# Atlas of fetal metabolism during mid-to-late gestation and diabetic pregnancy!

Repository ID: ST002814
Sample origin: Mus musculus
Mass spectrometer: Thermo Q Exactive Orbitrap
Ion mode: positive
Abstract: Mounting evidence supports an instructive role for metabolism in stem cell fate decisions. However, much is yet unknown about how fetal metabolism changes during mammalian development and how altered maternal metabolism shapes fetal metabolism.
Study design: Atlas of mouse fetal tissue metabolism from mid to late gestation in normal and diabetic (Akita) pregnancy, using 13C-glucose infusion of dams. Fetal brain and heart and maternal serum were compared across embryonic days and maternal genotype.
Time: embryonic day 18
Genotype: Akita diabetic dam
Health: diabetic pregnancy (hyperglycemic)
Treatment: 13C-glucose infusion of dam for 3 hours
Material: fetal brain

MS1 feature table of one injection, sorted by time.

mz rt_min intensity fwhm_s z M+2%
122.0810 9.11 2.9e4 103 - -
207.0048 9.11 2.8e4 16 - -
215.1016 9.11 2.8e4 28 - -
301.0691 9.11 2.7e4 28 - -
285.0920 9.11 2.6e4 28 - -
437.1320 9.11 2.4e4 13 - -
249.0456 9.11 2.4e4 19 - -
140.0103 9.11 2.3e4 13 - -
193.1328 9.11 2.1e4 346 - -
116.0106 9.11 2.0e4 16 - -
408.0746 9.11 1.9e4 13 - -
405.0642 9.11 1.8e4 16 - -
136.0964 9.11 1.7e4 22 - -
497.0554 9.11 1.7e4 19 - -
189.1478 9.11 1.7e4 60 - -
238.0912 9.11 1.6e4 15 - -
93.0652 9.11 1.5e4 41 - -
182.0807 9.11 1.2e4 25 - -
212.1748 9.16 1.6e5 13 - -
212.1048 9.16 1.5e5 88 - -
706.2236 9.16 1.5e5 31 - -
194.1169 9.16 1.1e5 419 - -
109.0760 9.16 1.1e5 28 - -
705.9370 9.16 1.0e5 35 - -
203.0853 9.16 8.7e4 28 - -
203.1275 9.16 7.6e4 16 - -
176.9609 9.16 5.5e4 25 - -
228.1223 9.16 5.3e4 50 - -
279.0657 9.16 4.3e4 25 - -
158.0806 9.16 4.2e4 129 - -
256.9267 9.16 4.2e4 19 - -
706.6526 9.16 3.9e4 44 - -
823.5923 9.16 3.3e4 38 3 -
308.1505 9.16 3.2e4 38 - -
281.0285 9.16 3.2e4 22 - -
469.0474 9.16 3.1e4 16 - -
282.0993 9.16 3.1e4 31 - -
246.0355 9.16 2.8e4 19 - -
309.0140 9.16 2.7e4 19 - -
171.1372 9.16 2.7e4 56 - -
235.0795 9.16 2.4e4 72 - -
110.0793 9.16 2.3e4 28 - -
286.0278 9.16 2.3e4 16 - -
496.9687 9.16 2.2e4 19 - -
287.0318 9.16 2.2e4 16 - -
203.0135 9.16 2.1e4 13 - -
512.9464 9.16 1.9e4 19 - -
481.0782 9.16 1.9e4 16 - -
988.3102 9.16 1.8e4 25 - -
236.0723 9.16 1.8e4 25 - -
152.0702 9.16 1.7e4 16 - -
358.8743 9.16 1.6e4 13 - -
117.0658 9.16 1.2e4 66 - -
273.0357 9.22 1.7e5 19 - -
310.1115 9.22 1.3e5 19 - -
219.0046 9.22 7.8e4 16 - -
313.0280 9.22 7.4e4 16 - -
308.0745 9.22 6.9e4 19 1 -
311.1152 9.22 6.3e4 16 - -
312.1185 9.22 6.2e4 16 - -
264.0461 9.22 5.7e4 22 - -
274.0391 9.22 5.5e4 19 - -
267.0558 9.22 5.4e4 19 - -
316.1319 9.22 4.9e4 16 - -
237.0149 9.22 4.5e4 19 - -
313.1221 9.22 4.3e4 16 - -
432.0648 9.22 4.2e4 13 - -
276.0458 9.22 3.7e4 16 - -
823.7594 9.22 3.6e4 41 - -
142.0858 9.22 3.1e4 259 - -
171.0047 9.22 2.8e4 16 - -
314.0314 9.22 2.8e4 13 - -
290.0624 9.22 2.8e4 16 - -
278.9086 9.22 2.3e4 19 - -
289.0378 9.22 2.3e4 16 - -
298.9918 9.22 2.1e4 13 - -
314.1254 9.22 2.0e4 13 - -
222.0143 9.22 1.9e4 13 - -
302.0700 9.22 1.9e4 28 - -
227.2220 9.22 1.9e4 28 - -
318.1387 9.22 1.6e4 13 - -
292.0498 9.22 1.6e4 13 - -
414.9694 9.22 1.5e4 19 - -
198.9428 9.22 1.4e4 19 - -
301.0153 9.22 1.3e4 16 - -
353.1326 9.27 1.1e5 19 1 -
275.0425 9.27 4.6e4 16 - -
291.0462 9.27 4.5e4 19 - -
618.5727 9.27 4.1e4 31 - -
321.0567 9.27 3.1e4 16 - -
204.0606 9.27 2.8e4 13 - -
316.0780 9.27 2.7e4 16 - -
347.1656 9.27 2.7e4 12 - -
220.0076 9.27 2.6e4 13 - -
332.0524 9.27 2.3e4 28 - -
179.0479 9.27 2.2e4 85 - -
213.0471 9.27 1.9e4 13 - -
104.0425 9.27 1.7e4 147 - -
193.9876 9.27 1.7e4 22 - -
231.0101 9.32 9.6e4 25 - -
